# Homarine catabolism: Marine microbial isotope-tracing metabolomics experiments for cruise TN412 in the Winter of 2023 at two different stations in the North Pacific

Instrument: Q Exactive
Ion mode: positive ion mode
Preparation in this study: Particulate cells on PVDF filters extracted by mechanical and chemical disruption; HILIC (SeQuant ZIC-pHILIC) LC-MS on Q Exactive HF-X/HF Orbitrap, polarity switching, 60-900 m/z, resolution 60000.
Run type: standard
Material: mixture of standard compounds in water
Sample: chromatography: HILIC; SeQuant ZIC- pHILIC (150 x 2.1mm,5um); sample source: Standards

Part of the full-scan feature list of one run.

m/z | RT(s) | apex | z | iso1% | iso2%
172.946 | 892 | 2.9e4 | - | - | -
238.988 | 893 | 7.1e4 | - | - | -
83.038 | 893 | 5.9e4 | - | - | -
112.051 | 894 | 2.9e4 | - | - | -
192.954 | 896 | 4.0e4 | - | - | -
368.098 | 896 | 3.0e4 | - | - | -
102.022 | 896 | 2.0e5 | - | - | -
60.058 | 896 | 4.0e4 | - | - | -
184.057 | 897 | 3.5e4 | - | - | -
523.896 | 897 | 2.7e4 | - | - | -
95.044 | 898 | 1.9e5 | - | - | -
101.028 | 899 | 3.1e4 | - | - | -
197.995 | 900 | 3.1e4 | - | - | -
94.546 | 901 | 1.4e5 | - | - | -
95.050 | 902 | 1.5e5 | - | - | -
60.058 | 904 | 4.1e4 | - | - | -
126.066 | 906 | 3.4e4 | - | - | -
99.056 | 907 | 8.6e4 | - | - | -
77.039 | 907 | 5.2e4 | - | - | -
73.077 | 908 | 2.5e5 | - | - | -
112.087 | 908 | 8.2e4 | - | - | -
101.071 | 908 | 6.5e4 | - | - | -
128.954 | 908 | 5.5e4 | - | - | -
141.114 | 908 | 4.6e4 | - | - | -
87.092 | 908 | 3.1e4 | - | - | -
69.045 | 908 | 2.8e4 | - | - | -
99.067 | 908 | 2.7e4 | - | - | -
100.040 | 909 | 4.7e4 | - | - | -
336.326 | 909 | 3.2e4 | - | - | -
224.037 | 909 | 3.6e4 | - | - | -
83.039 | 909 | 3.5e4 | - | - | -
163.076 | 909 | 2.9e4 | - | - | -
284.004 | 911 | 5.2e4 | - | - | -
258.955 | 912 | 6.9e4 | - | - | -
241.943 | 912 | 5.4e4 | - | - | -
259.954 | 912 | 3.0e4 | - | - | -
112.051 | 913 | 3.1e4 | - | - | -
91.543 | 914 | 8.3e4 | - | - | -
234.185 | 914 | 3.0e4 | - | - | -
89.035 | 914 | 2.7e4 | - | - | -
244.024 | 915 | 1.8e5 | 1 | 16 | 21
221.008 | 915 | 1.1e5 | - | - | -
257.921 | 915 | 3.7e4 | - | - | -
177.948 | 915 | 2.8e4 | - | - | -
384.935 | 915 | 2.7e4 | - | - | -
224.979 | 916 | 9.9e4 | - | - | -
242.977 | 916 | 7.4e4 | - | - | -
276.965 | 916 | 4.2e4 | - | - | -
174.113 | 916 | 3.9e4 | - | - | -
236.985 | 916 | 3.3e4 | - | - | -
94.546 | 917 | 1.4e5 | - | - | -
60.065 | 917 | 1.3e5 | - | - | -
218.975 | 917 | 9.4e4 | - | - | -
260.988 | 917 | 3.6e4 | - | - | -
101.028 | 917 | 3.4e4 | - | - | -
282.970 | 918 | 4.2e4 | - | - | -
260.001 | 918 | 4.1e4 | - | - | -
348.967 | 919 | 5.1e4 | - | - | -
142.086 | 920 | 3.0e4 | - | - | -
299.981 | 920 | 2.8e4 | - | - | -
150.027 | 922 | 2.9e4 | - | - | -
115.123 | 922 | 2.8e4 | - | - | -
273.012 | 922 | 2.7e4 | - | - | -
115.956 | 922 | 2.6e4 | - | - | -
105.045 | 923 | 3.2e4 | - | - | -
94.546 | 924 | 1.4e5 | - | - | -
99.532 | 924 | 7.1e4 | - | - | -
167.047 | 924 | 7.0e4 | - | - | -
150.979 | 924 | 3.4e4 | - | - | -
249.996 | 924 | 3.0e4 | - | - | -
168.990 | 925 | 7.5e4 | - | - | -
101.028 | 926 | 3.3e4 | - | - | -
75.056 | 928 | 2.4e5 | - | - | -
98.978 | 930 | 3.2e4 | - | - | -
95.050 | 931 | 1.6e5 | - | - | -
368.098 | 931 | 3.0e4 | - | - | -
195.025 | 934 | 1.3e5 | - | - | -
253.016 | 934 | 4.8e4 | - | - | -
195.088 | 935 | 2.7e4 | - | - | -
155.107 | 936 | 2.8e4 | - | - | -
130.159 | 937 | 3.1e4 | - | - | -
241.004 | 937 | 2.9e4 | - | - | -
124.004 | 938 | 3.5e4 | - | - | -
138.028 | 938 | 2.8e4 | - | - | -
235.057 | 939 | 3.9e4 | - | - | -
165.064 | 939 | 2.8e4 | - | - | -
343.296 | 940 | 2.8e4 | - | - | -
308.990 | 941 | 3.1e4 | - | - | -
77.039 | 942 | 6.4e4 | - | - | -
71.030 | 942 | 3.9e4 | - | - | -
96.056 | 942 | 2.7e4 | - | - | -
91.030 | 944 | 3.3e4 | - | - | -
95.050 | 945 | 1.5e5 | - | - | -
101.028 | 946 | 5.1e4 | - | - | -
121.958 | 947 | 2.9e4 | - | - | -
501.914 | 948 | 3.0e4 | - | - | -
270.012 | 949 | 4.1e4 | - | - | -
163.075 | 949 | 2.7e4 | - | - | -
101.028 | 950 | 3.6e4 | - | - | -
110.097 | 950 | 2.9e4 | - | - | -
114.559 | 950 | 2.7e4 | - | - | -
94.546 | 951 | 1.3e5 | - | - | -
111.092 | 951 | 2.8e4 | - | - | -
112.051 | 952 | 3.6e4 | - | - | -
75.100 | 953 | 3.4e4 | - | - | -
218.003 | 955 | 3.3e4 | - | - | -
138.066 | 955 | 3.0e4 | - | - | -
170.027 | 955 | 2.7e4 | - | - | -
127.112 | 956 | 2.7e4 | - | - | -
98.995 | 957 | 5.9e4 | - | - | -
102.034 | 958 | 1.1e5 | - | - | -
113.110 | 958 | 6.8e4 | - | - | -
256.030 | 958 | 4.7e4 | - | - | -
279.046 | 958 | 4.3e4 | - | - | -
178.123 | 958 | 3.0e4 | - | - | -
415.982 | 961 | 2.7e4 | - | - | -
142.996 | 962 | 2.7e4 | - | - | -
267.977 | 962 | 2.7e4 | - | - | -
95.546 | 963 | 2.7e4 | - | - | -
95.050 | 964 | 1.7e5 | - | - | -
195.088 | 964 | 2.7e4 | - | - | -
130.933 | 966 | 8.9e4 | - | - | -
77.039 | 966 | 5.8e4 | - | - | -
282.030 | 966 | 4.0e4 | - | - | -
101.035 | 966 | 3.3e4 | - | - | -
437.997 | 968 | 2.7e4 | - | - | -
94.547 | 969 | 1.1e5 | - | - | -
120.056 | 969 | 2.7e4 | - | - | -
60.058 | 970 | 4.2e4 | - | - | -
91.030 | 970 | 2.8e4 | - | - | -
118.035 | 972 | 1.6e5 | - | - | -
86.097 | 972 | 7.5e4 | - | - | -
102.022 | 973 | 2.5e5 | - | - | -
99.532 | 974 | 7.3e4 | - | - | -
219.990 | 974 | 2.7e4 | - | - | -
236.953 | 975 | 3.2e4 | - | - | -
503.913 | 975 | 2.7e4 | - | - | -
125.020 | 976 | 9.9e4 | - | - | -
102.029 | 976 | 2.7e4 | - | - | -
93.070 | 977 | 6.0e4 | - | - | -
102.022 | 978 | 2.4e5 | - | - | -
95.050 | 978 | 1.8e5 | - | - | -
171.138 | 978 | 3.0e4 | - | - | -
91.543 | 979 | 7.3e4 | - | - | -
114.559 | 981 | 2.8e4 | - | - | -
150.027 | 981 | 2.7e4 | - | - | -
184.057 | 982 | 2.9e4 | - | - | -
116.953 | 983 | 2.7e4 | - | - | -
127.076 | 984 | 2.8e4 | - | - | -
334.090 | 984 | 2.7e4 | - | - | -
75.056 | 985 | 2.5e5 | - | - | -
112.062 | 985 | 5.2e4 | - | - | -
83.061 | 987 | 2.3e5 | - | - | -
257.267 | 988 | 3.6e4 | - | - | -
75.100 | 990 | 4.8e4 | - | - | -
95.050 | 991 | 1.9e5 | 1 | 9 | -
60.058 | 992 | 4.7e4 | - | - | -
71.030 | 992 | 2.9e4 | - | - | -
97.065 | 992 | 2.7e4 | - | - | -
400.244 | 994 | 3.1e4 | - | - | -
241.019 | 996 | 1.2e5 | - | - | -
140.082 | 996 | 2.6e4 | - | - | -
77.039 | 999 | 7.2e4 | - | - | -
128.071 | 1001 | 8.0e4 | - | - | -
239.965 | 1001 | 2.7e4 | - | - | -
83.061 | 1002 | 2.5e5 | - | - | -
70.066 | 1003 | 9.5e4 | - | - | -
226.104 | 1003 | 5.8e4 | - | - | -
196.093 | 1004 | 5.4e4 | - | - | -
207.098 | 1004 | 4.2e4 | - | - | -
115.087 | 1005 | 7.8e4 | - | - | -
145.097 | 1007 | 5.7e4 | - | - | -
118.123 | 1008 | 2.7e4 | - | - | -
95.050 | 1009 | 1.7e5 | - | - | -
328.978 | 1009 | 3.4e4 | - | - | -
102.022 | 1010 | 2.4e5 | - | - | -
94.546 | 1011 | 1.2e5 | - | - | -
128.071 | 1011 | 6.9e4 | - | - | -
79.019 | 1011 | 3.3e4 | - | - | -
101.028 | 1013 | 3.5e4 | - | - | -
368.098 | 1013 | 3.5e4 | - | - | -
94.546 | 1014 | 1.2e5 | - | - | -
498.951 | 1014 | 2.7e4 | - | - | -
75.056 | 1016 | 2.6e5 | - | - | -
102.034 | 1018 | 1.1e5 | - | - | -
88.051 | 1018 | 3.6e4 | - | - | -
649.884 | 1021 | 2.7e4 | - | - | -
77.039 | 1022 | 6.2e4 | - | - | -
60.058 | 1023 | 4.3e4 | - | - | -
165.064 | 1023 | 2.7e4 | - | - | -
213.973 | 1024 | 3.9e4 | - | - | -
102.022 | 1026 | 2.5e5 | - | - | -
352.981 | 1026 | 3.4e4 | - | - | -
95.546 | 1026 | 2.8e4 | - | - | -
140.004 | 1027 | 2.5e5 | - | - | -
83.038 | 1027 | 8.0e4 | - | - | -
135.085 | 1027 | 7.3e4 | - | - | -
95.019 | 1028 | 3.0e4 | - | - | -
88.076 | 1029 | 2.2e5 | - | - | -
93.022 | 1029 | 7.4e4 | - | - | -
